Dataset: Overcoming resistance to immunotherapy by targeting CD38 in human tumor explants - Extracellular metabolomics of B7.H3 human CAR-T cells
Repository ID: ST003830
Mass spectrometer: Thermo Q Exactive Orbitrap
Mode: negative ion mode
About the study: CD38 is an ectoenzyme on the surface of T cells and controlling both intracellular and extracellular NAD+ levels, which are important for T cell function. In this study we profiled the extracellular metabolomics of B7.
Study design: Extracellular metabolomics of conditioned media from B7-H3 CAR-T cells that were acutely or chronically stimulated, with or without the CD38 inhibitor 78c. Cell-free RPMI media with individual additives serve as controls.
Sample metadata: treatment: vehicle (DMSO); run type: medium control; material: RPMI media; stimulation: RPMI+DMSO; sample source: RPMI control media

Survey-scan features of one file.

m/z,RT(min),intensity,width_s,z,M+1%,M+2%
135.945,8.04,9.3e5,48,-,-,-
217.029,8.04,8.0e5,14,-,-,-
616.087,8.04,7.7e5,31,-,-,-
404.063,8.04,4.9e5,33,-,-,-
95.014,8.04,4.6e5,16,-,-,-
73.029,8.04,4.2e5,26,-,-,-
137.940,8.04,4.1e5,47,-,-,-
423.094,8.04,4.1e5,13,-,-,-
305.000,8.04,3.6e5,28,-,-,-
453.105,8.04,3.3e5,22,-,-,-
225.040,8.04,3.2e5,37,-,-,-
743.206,8.04,2.9e5,6,-,-,-
366.919,8.04,2.9e5,7,-,-,-
757.204,8.04,2.9e5,10,-,-,-
121.050,8.04,2.8e5,63,-,-,-
383.064,8.04,2.6e5,8,-,-,-
323.062,8.06,2.3e6,26,1,19,-
367.069,8.06,1.8e6,18,1,14,-
359.042,8.06,1.8e6,13,1,20,-
349.094,8.06,1.7e6,17,-,-,-
125.024,8.06,1.6e6,20,-,-,-
293.051,8.06,1.4e6,28,1,14,-
445.082,8.06,1.3e6,18,1,19,-
277.073,8.06,1.3e6,16,1,14,-
511.110,8.06,9.1e5,15,-,-,-
463.092,8.06,7.2e5,17,-,-,-
351.057,8.06,6.2e5,12,-,-,-
411.094,8.06,6.1e5,18,1,24,-
372.104,8.06,5.8e5,17,-,-,-
277.085,8.06,5.1e5,10,-,-,-
396.083,8.06,4.7e5,17,-,-,-
348.098,8.06,4.6e5,17,-,-,-
83.014,8.06,4.6e5,22,-,-,-
358.046,8.06,4.6e5,12,-,-,-
284.039,8.06,4.4e5,20,-,-,-
472.080,8.06,3.9e5,20,-,-,-
148.991,8.06,3.8e5,17,-,-,-
321.063,8.06,3.0e5,26,-,-,-
99.045,8.06,2.8e5,24,-,-,-
412.055,8.06,2.6e5,10,-,-,-
496.147,8.06,2.6e5,15,-,-,-
405.066,8.06,2.6e5,28,-,-,-
204.051,8.06,2.6e5,32,-,-,-
205.052,8.08,1.1e6,20,-,-,-
351.109,8.08,7.9e5,10,-,-,-
308.098,8.08,5.4e5,21,-,-,-
315.093,8.08,4.0e5,12,-,-,-
391.068,8.08,3.7e5,17,-,-,-
353.156,8.08,2.8e5,9,-,-,-
131.035,8.10,1.4e6,17,-,-,-
511.128,8.10,9.2e5,10,1,16,-
187.041,8.10,5.8e5,20,-,-,-
510.129,8.10,5.7e5,10,-,-,-
200.104,8.10,5.4e5,13,-,-,-
434.110,8.10,4.6e5,21,-,-,-
126.999,8.10,4.3e5,13,-,-,-
164.056,8.10,4.2e5,13,-,-,-
406.079,8.10,4.0e5,26,-,-,-
146.082,8.10,3.9e5,13,-,-,-
171.041,8.10,2.6e5,14,-,-,-
153.067,8.11,1.6e6,9,-,-,-
492.103,8.11,1.5e6,18,-,-,-
123.056,8.11,1.3e6,10,-,-,-
255.062,8.11,1.3e6,10,-,-,-
481.100,8.11,6.3e5,20,-,-,-
366.073,8.11,5.2e5,18,-,-,-
548.058,8.11,4.9e5,22,-,-,-
209.030,8.11,3.3e5,50,-,-,-
395.063,8.11,3.3e5,16,-,-,-
427.052,8.11,3.3e5,9,-,-,-
137.024,8.11,3.2e5,12,-,-,-
308.079,8.11,3.2e5,13,-,-,-
331.084,8.11,3.1e5,13,-,-,-
361.058,8.13,2.4e6,15,1,11,-
103.003,8.13,2.1e6,5,-,-,-
102.056,8.13,1.5e6,14,-,-,-
450.104,8.13,8.8e5,20,1,26,-
360.062,8.13,6.9e5,12,-,-,-
218.030,8.13,6.4e5,44,-,-,-
172.001,8.13,5.5e5,18,-,-,-
97.029,8.13,4.8e5,28,-,-,-
288.052,8.13,4.2e5,23,-,-,-
447.095,8.13,3.5e5,23,-,-,-
121.040,8.13,2.8e5,61,-,-,-
295.079,8.15,5.3e5,9,-,-,-
319.067,8.15,4.3e5,23,-,-,-
499.141,8.15,3.6e5,16,-,-,-
176.071,8.17,6.4e5,96,-,-,-
127.999,8.17,4.9e5,43,-,-,-
343.088,8.19,6.0e5,13,-,-,-
539.122,8.19,5.6e5,9,-,-,-
335.078,8.19,3.3e5,24,-,-,-
538.126,8.19,2.9e5,8,-,-,-
204.998,8.19,2.9e5,17,-,-,-
142.998,8.21,1.2e6,21,-,-,-
478.136,8.21,9.0e5,10,-,-,-
190.072,8.21,7.9e5,10,-,-,-
336.074,8.21,4.8e5,10,-,-,-
290.033,8.21,4.2e5,16,-,-,-
455.047,8.21,4.2e5,9,-,-,-
487.001,8.21,3.8e5,12,-,-,-
504.080,8.21,2.7e5,8,-,-,-
409.025,8.23,1.7e6,14,1,16,-
309.021,8.23,5.3e5,14,-,-,-
189.004,8.23,5.3e5,53,-,-,-
447.061,8.23,4.5e5,9,-,-,-
389.072,8.23,4.5e5,30,-,-,-
417.010,8.23,4.3e5,9,-,-,-
372.970,8.23,3.6e5,9,-,-,-
533.024,8.23,3.4e5,8,-,-,-
371.986,8.23,3.0e5,8,-,-,-
362.053,8.25,2.5e6,9,1,13,-
243.050,8.25,1.2e6,30,1,14,-
344.976,8.25,8.7e5,9,-,-,-
247.093,8.25,7.2e5,10,-,-,-
330.051,8.25,6.8e5,21,-,-,-
408.028,8.25,5.5e5,12,-,-,-
285.025,8.25,4.6e5,25,-,-,-
145.062,8.25,3.0e5,13,-,-,-
380.062,8.25,2.7e5,5,-,-,-
243.061,8.25,2.6e5,29,-,-,-
331.047,8.27,2.7e6,22,1,12,-
320.062,8.27,9.0e5,13,-,-,-
362.986,8.27,8.3e5,12,-,-,-
326.090,8.27,5.9e5,8,-,-,-
198.954,8.27,4.6e5,23,-,-,-
173.081,8.27,3.6e5,9,-,-,-
433.079,8.27,3.2e5,10,-,-,-
375.056,8.27,2.7e5,25,-,-,-
204.014,8.27,2.6e5,22,-,-,-
345.027,8.29,1.2e6,15,1,10,-
334.058,8.29,8.0e5,16,-,-,-
454.120,8.29,7.5e5,9,1,27,-
368.124,8.29,7.5e5,9,-,-,-
348.080,8.29,7.4e5,8,-,-,-
370.061,8.29,7.4e5,10,-,-,-
462.105,8.29,7.1e5,7,-,-,-
380.100,8.29,6.7e5,10,-,-,-
200.067,8.29,6.7e5,12,-,-,-
355.051,8.29,6.1e5,25,-,-,-
165.019,8.29,5.0e5,25,-,-,-
477.068,8.29,4.6e5,18,-,-,-
377.063,8.29,3.9e5,10,-,-,-
376.049,8.29,3.3e5,15,-,-,-
230.066,8.29,3.2e5,14,-,-,-
333.063,8.29,3.0e5,24,-,-,-
503.112,8.29,2.7e5,9,-,-,-
457.063,8.29,2.6e5,14,-,-,-
200.056,8.31,2.6e6,14,1,10,-
78.919,8.31,1.3e6,5,-,-,-
95.980,8.31,1.1e6,79,-,-,-
480.153,8.31,7.6e5,8,-,-,-
116.983,8.31,6.4e5,26,-,-,-
372.114,8.31,5.7e5,10,-,-,-
166.034,8.31,4.5e5,10,-,-,-
272.077,8.31,3.8e5,13,-,-,-
179.018,8.31,3.2e5,12,-,-,-
353.035,8.31,2.6e5,16,-,-,-
80.917,8.33,2.1e6,5,-,-,-
319.078,8.33,4.6e5,29,-,-,-
181.062,8.33,3.0e5,8,-,-,-
170.052,8.33,2.9e5,8,-,-,-
145.014,8.34,2.2e6,16,-,-,-
245.114,8.34,1.3e6,12,-,-,-
370.140,8.34,1.3e6,9,-,-,-
363.022,8.34,8.8e5,13,-,-,-
258.982,8.34,8.3e5,13,-,-,-
260.980,8.34,8.0e5,12,-,-,-
363.073,8.34,5.8e5,12,-,-,-
494.119,8.34,3.3e5,9,-,-,-
346.117,8.34,3.2e5,7,-,-,-
451.126,8.34,3.0e5,10,-,-,-
543.153,8.34,2.8e5,7,-,-,-
97.004,8.34,2.7e5,13,-,-,-
381.084,8.36,1.2e6,10,1,18,-
495.115,8.36,1.1e6,10,1,23,-
271.959,8.36,6.3e5,14,-,-,-
370.014,8.36,5.2e5,10,-,-,-
350.089,8.36,5.1e5,9,-,-,-
181.080,8.36,3.8e5,9,-,-,-
269.961,8.38,7.0e5,10,-,-,-
372.012,8.38,5.2e5,8,-,-,-
391.116,8.38,5.2e5,6,-,-,-
249.024,8.38,3.1e5,17,-,-,-
180.842,8.38,3.0e5,9,-,-,-
248.077,8.38,2.9e5,18,-,-,-
206.071,8.38,2.6e5,12,-,-,-
116.071,8.40,2.5e6,22,-,-,-
270.945,8.40,2.5e6,9,1,8,-
201.040,8.40,2.1e6,27,-,-,-
133.014,8.40,1.7e6,35,-,-,-
207.068,8.40,9.6e5,12,-,-,-
142.917,8.40,8.2e5,10,-,-,-
294.082,8.40,7.7e5,13,-,-,-
163.061,8.40,7.6e5,10,-,-,-
96.977,8.40,7.3e5,77,-,-,-
365.083,8.40,5.0e5,9,1,24,-
222.764,8.40,4.9e5,13,-,-,-
373.069,8.40,4.8e5,8,-,-,-
275.088,8.40,4.4e5,16,-,-,-
